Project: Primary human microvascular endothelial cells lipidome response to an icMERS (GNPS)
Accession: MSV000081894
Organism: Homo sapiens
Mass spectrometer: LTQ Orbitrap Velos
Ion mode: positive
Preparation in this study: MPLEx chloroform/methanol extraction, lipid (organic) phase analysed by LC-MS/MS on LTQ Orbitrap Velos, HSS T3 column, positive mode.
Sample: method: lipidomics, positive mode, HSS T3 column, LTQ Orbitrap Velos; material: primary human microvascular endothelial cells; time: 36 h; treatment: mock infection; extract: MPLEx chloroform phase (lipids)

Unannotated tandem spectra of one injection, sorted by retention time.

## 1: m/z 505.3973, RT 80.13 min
487.446:100 497.497:52 488.528:47 408.432:28 447.394:23 445.828:21 263.265:19 332.322:18 469.477:17 339.208:17 446.460:15 393.388:15 309.267:15 406.415:15

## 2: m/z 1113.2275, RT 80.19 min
1096.415:100 1095.590:77 915.515:13 1078.575:11 1105.348:9 689.609:8 860.733:8 1008.115:7 998.161:7 685.034:7 1094.478:7 950.334:7 1053.288:6 1067.373:6

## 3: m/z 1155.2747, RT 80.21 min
1139.643:100 1140.379:99 407.273:88 1095.103:59 367.172:45 1082.018:43 1117.444:31 1127.767:27 1144.272:26 1114.035:24 605.798:20 777.597:15 860.141:14 649.829:14

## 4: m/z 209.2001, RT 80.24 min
149.038:100 191.048:80 167.039:49

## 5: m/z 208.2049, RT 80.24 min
208.205:100 100.112:1

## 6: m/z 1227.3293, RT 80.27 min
1210.432:100 1192.271:3

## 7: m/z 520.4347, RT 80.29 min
502.606:100 503.443:35 264.254:29 462.344:10 461.480:7 485.425:5 463.306:5 408.379:5 265.137:4 406.247:3 312.261:3 466.273:3 490.730:3 459.342:2

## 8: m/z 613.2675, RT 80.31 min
596.284:100 595.683:36 239.262:34 339.972:24 594.570:14 358.175:12 357.043:10 355.983:7 553.176:4 554.559:4 354.967:3 311.303:3 342.247:3 325.128:3

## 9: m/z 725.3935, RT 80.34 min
608.751:100 708.520:26 627.634:21 364.287:21 666.563:19 707.557:17 365.245:16 706.750:12 717.172:12 594.896:8 350.861:8 361.370:7 339.920:6 580.807:5

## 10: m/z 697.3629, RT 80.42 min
323.292:100 679.883:50 680.544:46 580.724:45 305.353:22 340.055:17 678.832:14 552.744:10 599.661:6 677.791:6 636.650:5 566.725:4 311.373:4 639.391:2

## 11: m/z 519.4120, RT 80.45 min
501.420:100 502.543:76 379.469:39 513.512:36 363.239:28 484.294:25 280.153:25 251.036:19 511.439:18 503.541:17 327.182:15 392.417:14 195.183:14 324.891:13

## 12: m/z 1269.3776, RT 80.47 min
1269.391:100 1252.518:90 1251.590:41 1234.600:12 1017.442:7 1183.349:6 1193.747:6 1195.106:5 877.348:5 1210.892:5 905.163:4 989.434:3 600.590:3 1261.460:2

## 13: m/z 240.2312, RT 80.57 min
100.081:100 182.007:62 181.092:56 223.233:37 194.194:35 141.174:17 164.204:12 101.032:10 199.939:9 71.106:8 152.063:6 179.081:6 183.178:5 150.168:5

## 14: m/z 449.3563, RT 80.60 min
291.239:100 290.209:92 142.113:81 141.100:76 309.249:30 289.196:28 308.302:25 99.100:25 143.171:17 100.138:16 431.381:8 392.674:7 440.913:7 149.097:6

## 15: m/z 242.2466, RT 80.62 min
184.187:100 182.034:71 143.180:47 196.231:23 182.995:17 225.248:13 199.954:9 184.857:4 142.145:4 140.021:3 187.118:3 114.114:3 98.045:3 197.191:3

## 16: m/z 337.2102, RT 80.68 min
319.168:100 178.097:31 279.244:31 277.083:28 119.016:26 320.025:25 240.291:21 243.254:21 221.152:20 295.177:16 168.016:15 109.122:13 278.080:10 205.126:9

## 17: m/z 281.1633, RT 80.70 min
150.027:100 151.028:99 149.023:70 264.240:23 254.210:15 104.965:13 103.940:11

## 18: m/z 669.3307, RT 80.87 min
652.353:100 295.332:82 552.613:52 651.706:45 339.905:28 650.298:10 613.336:8 538.545:5 311.350:4 611.319:4 534.890:4 524.565:3 283.154:2

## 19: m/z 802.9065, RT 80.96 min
802.907:100 803.270:1 803.202:1 803.339:1 803.139:1 802.614:1 802.477:1

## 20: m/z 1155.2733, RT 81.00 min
1138.220:100 1124.260:30 1119.335:22 1137.217:22 1095.067:20 1099.295:18 683.963:18 578.275:14 1111.617:14 579.441:14 1043.368:12 1097.154:11 1037.371:11 1032.184:11

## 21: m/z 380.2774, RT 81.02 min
362.390:100 321.144:19 320.291:18 278.290:17 292.094:17 293.276:12 334.389:11 341.941:9 324.335:8 321.982:7 297.168:6 352.332:6 206.264:6 256.272:6

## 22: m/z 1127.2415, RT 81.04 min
1110.373:100 1109.460:52 1111.004:43 1072.132:35 730.779:24 803.445:18 1069.020:18 1067.626:17 819.011:17 792.571:16 983.118:16 788.870:14 876.179:13 647.773:13

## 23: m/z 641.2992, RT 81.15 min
624.163:100 267.284:44 340.012:10 524.747:8 622.579:5 165.203:4 595.757:4 633.103:3 249.203:3 606.832:3 583.477:3 581.115:2 408.670:2 167.069:2

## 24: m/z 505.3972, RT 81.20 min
487.494:100 496.957:26 488.663:19 447.144:15 446.246:14 463.017:11 209.115:9 464.983:9 478.574:7 389.070:7 409.992:6 301.085:5 333.745:5 444.914:5

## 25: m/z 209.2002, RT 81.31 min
149.061:100 191.098:85 167.054:52 182.185:9 139.076:8

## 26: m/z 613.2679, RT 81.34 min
596.230:100 239.299:32 595.562:23 594.625:19 340.113:15 357.153:14 339.184:7 356.120:7 604.385:6 553.505:6 529.823:5 551.949:5 256.279:4 387.233:3

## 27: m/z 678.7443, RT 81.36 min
661.696:100 660.952:93 662.549:21

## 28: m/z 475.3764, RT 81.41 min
419.197:100 289.162:80 141.146:78 303.144:67 475.377:61 317.315:58 155.159:50 458.349:50 457.460:45 321.257:44 459.280:40 444.232:34 335.364:34 307.202:32

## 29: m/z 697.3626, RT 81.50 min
323.338:100 680.376:88 679.717:41 580.734:37 305.349:21 339.951:20 678.642:20 599.662:18 566.572:11 610.292:9 311.224:8 552.797:6 638.635:6 312.195:5

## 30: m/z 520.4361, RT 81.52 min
502.545:100 503.454:38 264.328:20 461.343:7 504.270:6 432.407:5 436.933:4 460.429:4 295.279:3 447.424:3 485.671:3 280.292:3 478.526:3 269.319:2

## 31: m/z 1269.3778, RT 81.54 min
1252.459:100 1216.568:4 1133.141:2

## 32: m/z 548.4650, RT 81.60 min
531.497:100 530.719:86 490.443:32 264.301:30 179.120:22 488.364:20 493.229:18 409.143:16 516.410:15 418.395:13 540.968:13 452.499:13 449.370:12 445.231:11

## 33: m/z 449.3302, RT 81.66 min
290.170:100 291.164:98 141.124:84 142.187:71 309.284:42 289.158:41 308.228:40 100.138:15 431.415:13 432.390:7 307.222:6 405.209:6 151.162:5 150.056:4

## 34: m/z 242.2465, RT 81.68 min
184.232:100 182.031:83 142.972:47 183.219:28 225.199:20 198.155:9 224.204:9 200.108:6 185.036:6 71.017:4 181.171:4 172.185:3 59.001:3 199.067:3

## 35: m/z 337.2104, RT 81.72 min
320.332:100 151.194:64 137.059:52 165.064:52 292.030:52 163.206:38 277.185:29 302.313:28 213.166:27 189.198:24 149.077:23 307.162:21 167.074:20 183.197:18

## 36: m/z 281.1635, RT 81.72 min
150.026:100 151.027:76 149.023:57 264.240:15 246.230:13 167.023:10 110.960:10 215.798:10 237.013:9 166.977:9 100.130:9

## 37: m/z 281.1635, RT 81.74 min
207.073:100 206.112:48 205.058:23 263.247:21 150.935:17 149.032:11 150.043:10 264.239:9 237.231:2

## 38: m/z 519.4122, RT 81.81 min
519.416:100 502.350:28 501.420:26 461.425:14 492.654:10 282.040:8 459.373:7 323.339:5 421.188:5 445.214:5 257.281:4 151.198:4 503.380:4 387.196:4

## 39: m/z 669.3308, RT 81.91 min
295.333:100 652.267:94 552.692:28 340.070:28 651.080:16 609.366:6 277.326:5 311.334:5 283.309:4 294.038:3 550.467:3 538.891:3 398.408:3 438.354:3

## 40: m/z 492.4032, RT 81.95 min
447.196:100 474.371:67 484.004:46 419.408:29 434.234:26 433.334:25 483.191:20 469.172:16 450.107:12 298.021:11 148.121:11 436.402:11 325.256:11 191.075:10

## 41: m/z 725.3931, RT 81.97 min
608.810:100 666.558:51 351.369:43 708.307:32 627.605:30 707.281:28 364.264:20 333.333:16 365.298:15 339.928:11 594.686:8 667.667:8 605.785:8 601.648:5

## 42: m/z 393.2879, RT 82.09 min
376.263:100 375.319:68 149.044:66 281.246:59 280.216:55 150.063:43 151.042:39 279.197:22 335.244:16 113.151:15 262.263:14 168.052:9 358.158:9 263.191:8

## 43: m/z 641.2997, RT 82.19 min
624.111:100 267.216:35 339.972:16 524.560:5 622.334:5 510.802:3 605.688:3 583.538:2 567.478:2

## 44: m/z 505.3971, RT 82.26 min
487.497:100 497.221:82 488.780:42 447.386:30 448.295:28 420.101:20 161.206:18 493.961:17 262.272:15 431.182:14 361.790:14 469.551:11 438.805:11 478.422:11

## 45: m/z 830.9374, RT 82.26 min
830.939:100 184.073:1

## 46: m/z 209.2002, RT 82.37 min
149.052:100 191.023:78 167.008:58 139.108:8 190.012:3

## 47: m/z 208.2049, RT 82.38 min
208.205:100 100.111:1

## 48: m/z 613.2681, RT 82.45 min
596.262:100 239.176:39 595.592:19 594.722:16 340.023:15 357.013:9 356.217:8 264.326:6 579.962:6 233.282:5 358.198:5 465.485:4 373.155:4 528.566:4

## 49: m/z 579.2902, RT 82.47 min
301.165:100 562.692:46 324.338:4 571.238:4 561.587:3

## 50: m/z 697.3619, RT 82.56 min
323.284:100 680.467:94 679.703:35 340.019:34 305.182:28 580.800:26 678.728:22 599.583:19 677.507:6 552.798:6 663.320:5 566.722:5 651.972:4 468.150:4

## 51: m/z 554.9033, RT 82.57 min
297.333:100 536.602:53 298.336:52 296.330:41 140.991:8 538.375:7 381.225:7 222.145:7 431.328:7 393.346:7 456.268:7 152.958:7 125.129:6

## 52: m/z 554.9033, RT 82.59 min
537.825:100 536.605:41 470.265:18 495.394:10 298.350:9 297.316:9 497.289:5 469.277:5 499.422:5 518.891:4 468.340:4 415.203:4 301.256:4 270.226:4

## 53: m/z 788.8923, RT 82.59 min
788.891:100 184.073:25 284.330:2 185.077:1 124.999:1

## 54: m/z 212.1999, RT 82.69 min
212.203:100 141.153:68 194.163:41 152.099:34 195.157:31 179.227:21 138.087:19 155.117:15 150.007:7 136.166:7 114.095:5 167.094:4 171.120:4 170.153:2

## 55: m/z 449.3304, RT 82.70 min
141.117:100 291.153:93 290.150:88 142.116:76 85.120:34 309.249:34 289.191:31 308.157:26 143.175:19 431.349:12 306.947:11 432.392:8 387.378:5 149.042:4

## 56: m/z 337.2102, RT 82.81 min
319.275:100 295.216:40 301.176:30 237.154:29 137.092:27 267.214:26 281.307:22 81.108:19 210.841:15 193.077:14 123.128:13 163.118:13 320.148:12 97.100:11

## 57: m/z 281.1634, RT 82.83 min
150.026:100 149.023:72 151.028:61 246.231:18 137.112:15 152.895:15 150.084:13 233.224:12 155.112:12 114.912:12 101.936:12 152.072:12 155.103:10

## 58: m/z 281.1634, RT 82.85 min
207.078:100 206.091:34 205.055:19 151.063:14 263.114:13 150.057:11 149.102:11 264.178:5 246.220:3 197.206:2

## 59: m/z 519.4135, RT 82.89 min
501.573:100 502.286:82 511.053:53 461.277:32 503.157:30 329.261:29 435.455:27 460.362:24 459.274:23 387.421:22 433.402:21 474.056:20 371.204:19 373.276:18

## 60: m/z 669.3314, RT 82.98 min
652.177:100 295.258:72 552.763:26 340.131:24 277.309:10 283.331:10 650.972:9 609.757:6 436.194:5 649.923:4 611.424:4 370.372:3 595.358:2 524.493:2
